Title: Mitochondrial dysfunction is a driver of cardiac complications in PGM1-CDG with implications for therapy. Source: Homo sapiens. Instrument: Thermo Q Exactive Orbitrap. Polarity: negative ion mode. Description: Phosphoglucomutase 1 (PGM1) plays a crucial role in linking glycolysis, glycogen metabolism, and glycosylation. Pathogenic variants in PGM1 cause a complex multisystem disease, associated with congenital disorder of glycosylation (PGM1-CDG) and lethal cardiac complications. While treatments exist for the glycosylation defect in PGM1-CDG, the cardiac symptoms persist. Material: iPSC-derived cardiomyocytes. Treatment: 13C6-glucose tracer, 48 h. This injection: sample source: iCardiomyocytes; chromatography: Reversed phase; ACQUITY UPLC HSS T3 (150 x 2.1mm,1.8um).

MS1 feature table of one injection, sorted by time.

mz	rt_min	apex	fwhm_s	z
279.243	32.86	9.0e5	30	1
254.371	32.89	3.1e6	2	-
346.285	32.89	1.2e6	4	1
346.285	32.99	1.2e6	9	-
115.921	33.00	1.6e7	4	-
469.437	33.05	1.5e6	9	1
115.921	33.08	1.7e7	9	-
471.380	33.10	7.6e5	11	1
254.371	33.12	2.7e6	7	-
130.944	33.15	8.3e6	9	-
254.371	33.19	2.7e6	33	-
469.365	33.20	6.0e5	35	1
346.285	33.22	1.3e6	8	-
345.282	33.27	6.9e6	164	1
87.045	33.28	1.7e7	20	-
468.453	33.29	1.1e6	28	1
529.478	33.29	1.1e6	25	1
445.353	33.31	1.8e6	144	-
429.369	33.31	1.5e6	24	1
528.475	33.32	3.2e6	26	-
346.285	33.32	1.3e6	5	-
75.009	33.32	8.5e5	8	-
526.459	33.34	1.4e6	13	-
492.406	33.37	8.7e5	12	-
115.921	33.40	1.6e7	20	-
87.045	33.41	1.6e7	2	-
130.944	33.41	8.9e6	19	-
392.364	33.44	2.2e6	12	-
452.385	33.45	3.6e6	13	1
509.433	33.45	5.8e5	23	1
346.285	33.46	1.3e6	7	-
393.367	33.47	5.7e5	12	-
705.551	33.50	7.8e5	95	-
210.150	33.51	4.8e6	14	-
346.285	33.53	1.3e6	6	-
130.944	33.59	9.7e6	5	-
158.119	33.59	6.2e6	14	-
346.285	33.59	1.2e6	2	-
123.012	33.59	1.0e6	195	-
87.045	33.62	1.6e7	4	-
75.009	33.63	9.0e5	14	-
564.475	33.68	6.5e5	39	-
615.539	33.69	1.1e6	11	1
365.266	33.69	5.7e5	17	1
75.009	33.70	9.4e5	5	-
112.052	33.73	1.2e6	238	-
346.285	33.74	1.1e6	7	-
75.009	33.80	7.5e5	8	-
408.348	33.81	7.6e5	13	1
346.285	33.84	9.1e5	8	-
141.017	33.87	8.3e6	28	-
417.321	33.91	5.6e5	12	1
156.012	33.93	2.7e6	65	-
158.119	33.94	6.7e6	54	-
210.150	33.94	4.7e6	36	-
346.285	33.95	7.6e5	3	-
542.454	33.96	5.7e5	14	1
75.009	33.98	6.4e5	3	-
130.944	33.99	9.3e6	6	-
152.035	33.99	9.0e5	445	-
141.017	34.00	9.5e6	3	-
346.285	34.01	7.6e5	8	-
87.045	34.03	1.5e7	6	-
87.045	34.08	1.6e7	8	-
594.485	34.09	1.4e6	18	1
578.490	34.12	5.3e6	18	1
554.446	34.12	6.6e5	19	1
650.420	34.14	6.8e5	21	1
75.009	34.16	1.3e6	17	-
242.212	34.16	7.5e5	2	-
87.045	34.19	1.5e7	2	-
96.960	34.23	1.3e6	34	-
145.014	34.24	7.8e5	41	-
212.129	34.26	7.0e5	16	-
75.009	34.29	1.0e6	17	-
223.020	34.34	3.4e6	8	-
236.971	34.34	8.6e5	50	-
87.045	34.36	1.4e7	2	-
169.017	34.36	9.3e5	216	-
133.014	34.36	5.7e5	33	-
87.045	34.38	1.4e7	3	-
234.975	34.40	2.4e6	51	-
308.147	34.40	7.6e5	37	-
134.047	34.41	1.0e6	68	-
96.970	34.42	8.3e5	29	-
115.922	34.42	6.2e5	2	-
254.371	34.43	3.1e6	45	-
130.944	34.44	1.2e7	32	-
116.928	34.44	6.3e6	43	-
116.921	34.44	3.0e6	88	-
132.923	34.44	2.9e6	105	-
99.926	34.44	1.9e6	257	-
155.002	34.47	9.5e5	25	-
87.045	34.48	1.3e7	2	-
113.022	34.48	5.4e6	31	-
240.121	34.49	5.3e5	19	-
99.006	34.51	1.7e6	26	-
185.043	34.51	1.0e6	24	-
169.012	34.51	8.3e5	25	-
316.978	34.51	7.0e5	18	-
178.973	34.52	5.1e5	15	-
176.976	34.52	5.0e5	10	-
204.970	34.53	9.7e5	8	-
100.934	34.54	5.2e6	101	-
169.048	34.54	4.4e6	29	-
218.986	34.54	9.1e5	10	-
166.994	34.54	6.8e5	10	-
195.025	34.54	6.7e5	16	-
112.986	34.54	6.5e5	31	-
157.012	34.54	6.5e5	27	-
181.009	34.55	4.3e6	16	1
275.009	34.55	6.2e5	8	-
251.051	34.56	1.8e6	20	-
235.017	34.56	1.7e6	9	1
246.981	34.56	1.6e6	9	1
249.033	34.56	7.3e5	9	-
221.002	34.56	6.6e5	9	-
116.972	34.56	5.1e5	20	-
127.001	34.57	9.6e6	10	-
303.004	34.57	2.0e6	8	-
317.020	34.57	1.5e6	8	1
248.996	34.57	1.4e6	10	-
288.989	34.57	6.3e5	6	-
361.009	34.57	5.0e5	9	-
330.999	34.58	1.7e6	12	1
385.007	34.58	7.5e5	10	-
291.043	34.58	5.2e5	10	-
501.019	34.59	6.0e5	8	1
277.027	34.60	2.8e6	14	-
443.013	34.60	6.7e5	9	1
127.001	34.61	9.7e6	7	1
263.012	34.61	7.3e6	14	1
209.004	34.61	2.8e6	26	-
333.053	34.61	1.2e6	15	-
413.002	34.61	7.8e5	12	-
583.022	34.61	7.1e5	10	1
130.944	34.62	1.0e7	6	-
345.014	34.62	7.0e6	13	1
427.018	34.62	3.0e6	13	1
359.030	34.62	1.0e6	12	-
509.022	34.62	9.4e5	13	-
485.024	34.63	1.8e6	14	-
403.020	34.63	8.2e5	13	1
497.060	34.63	7.0e5	12	-
87.045	34.64	1.2e7	24	-
415.057	34.65	8.7e5	14	-
567.027	34.66	1.5e6	12	1
649.030	34.66	9.5e5	12	1
619.019	34.69	5.8e5	14	1
469.029	34.70	9.1e6	15	-
291.007	34.70	4.4e6	10	1
551.032	34.70	3.8e6	14	1
373.009	34.70	3.1e6	17	-
119.035	34.70	3.1e6	6	-
633.035	34.70	1.9e6	14	1
455.013	34.70	1.7e6	17	1
715.037	34.70	1.2e6	11	1
537.017	34.70	9.8e5	16	-
130.944	34.71	9.9e6	5	-
127.001	34.71	8.8e6	3	-
731.032	34.71	6.1e5	12	1
470.032	34.73	1.2e6	14	1
130.944	34.75	8.9e6	5	-
142.020	34.77	6.9e6	17	-
130.944	34.80	9.1e6	9	-
119.035	34.80	2.9e6	6	-
127.001	34.81	7.4e6	2	-
127.001	34.83	7.6e6	3	-
127.001	34.88	6.9e6	5	-
119.035	34.89	2.9e6	3	-
481.982	34.91	5.1e5	37	-
130.944	34.92	8.0e6	17	-
130.944	34.93	7.6e6	2	-
127.001	34.93	5.3e6	3	-
115.921	34.96	1.5e7	2	-
365.031	34.96	1.2e6	12	1
127.001	34.97	5.3e6	10	-
447.034	34.97	7.2e5	11	1
299.005	34.97	5.3e5	5	-
119.035	34.98	2.8e6	4	-
283.028	35.00	3.0e6	15	-
156.991	35.03	1.5e6	38	-
115.921	35.04	1.5e7	17	-
399.979	35.04	7.3e5	68	1
398.981	35.04	6.5e5	35	-
201.025	35.05	1.2e7	18	1
202.026	35.05	1.5e6	16	1
187.010	35.05	7.3e5	16	1
381.008	35.08	5.2e5	24	-
119.035	35.11	2.6e6	11	-
345.996	35.14	5.9e5	25	-
303.985	35.14	5.6e5	28	-
221.983	35.21	4.6e6	25	-
299.005	35.21	2.3e6	33	1
235.998	35.21	2.1e6	24	-
201.957	35.21	6.7e5	37	-
189.979	35.21	6.1e5	31	-
119.035	35.23	3.1e6	7	-
263.993	35.24	7.5e6	26	1
249.978	35.24	5.1e6	29	-
233.978	35.24	1.2e6	26	-
218.006	35.24	1.2e6	35	-
314.978	35.25	1.8e6	29	-
231.978	35.25	8.7e5	28	1
390.964	35.25	5.1e5	22	-
230.980	35.26	1.1e6	30	1
207.967	35.29	2.4e6	28	1
393.962	35.31	7.6e5	56	-
119.035	35.34	2.7e6	18	-
291.988	35.34	1.7e6	29	1
218.959	35.34	8.7e5	29	-
235.963	35.34	6.7e5	26	1
202.987	35.35	1.2e6	40	1
87.045	35.37	6.3e6	8	-
236.971	35.38	7.1e6	23	-
87.045	35.44	5.7e6	10	-
158.939	35.46	5.8e6	48	1
87.045	35.60	5.1e6	2	-
87.045	35.64	5.3e6	8	-
116.928	35.64	4.5e6	52	-
130.944	35.64	4.2e6	5	-
115.921	35.67	9.7e6	4	-
119.035	35.67	2.8e6	10	-
116.928	35.72	5.2e6	11	-
130.944	35.72	4.4e6	8	-
87.045	35.73	5.4e6	8	-
115.921	35.79	1.1e7	14	-
235.978	35.81	7.8e5	2	-
130.944	35.84	4.7e6	4	-
119.035	35.85	2.9e6	6	-
87.045	35.91	4.7e6	10	-
115.921	35.96	1.1e7	5	-
116.928	35.96	5.2e6	7	-
130.944	35.96	4.3e6	11	-
119.035	35.96	3.0e6	3	-
235.978	35.96	7.9e5	4	-
115.921	35.99	9.4e6	2	-
116.929	36.04	5.1e6	3	-
119.035	36.05	2.7e6	6	-
235.978	36.08	7.7e5	5	-
87.045	36.09	4.1e6	4	-
141.017	36.10	1.7e7	3	-
116.928	36.10	5.6e6	2	-
130.944	36.10	4.1e6	4	-
119.035	36.10	2.7e6	15	-
116.928	36.11	5.6e6	2	-
141.017	36.15	1.4e7	2	-
116.928	36.17	5.6e6	5	-
141.017	36.19	1.5e7	3	-
235.979	36.23	6.1e5	2	-
116.928	36.24	5.3e6	2	-
116.928	36.36	6.8e6	4	-
119.035	36.36	2.8e6	5	-
254.371	36.36	8.4e5	25	-
235.979	36.41	6.7e5	2	-
116.928	36.45	6.8e6	9	-
119.035	36.45	3.2e6	4	-
235.979	36.52	6.0e5	2	-
119.035	36.57	2.9e6	7	-
116.928	36.59	5.4e6	2	-
116.929	36.60	5.9e6	3	-
116.928	36.62	6.1e6	4	-
119.035	36.68	3.0e6	6	-
141.017	36.75	1.3e7	3	-
116.929	36.75	6.1e6	2	-
254.371	36.77	7.4e5	9	-
141.017	36.79	1.4e7	4	-
116.928	36.79	6.3e6	4	-
141.017	36.82	1.4e7	7	-
116.928	36.82	7.0e6	7	-
115.921	36.86	8.2e6	4	-
116.929	36.92	6.1e6	3	-
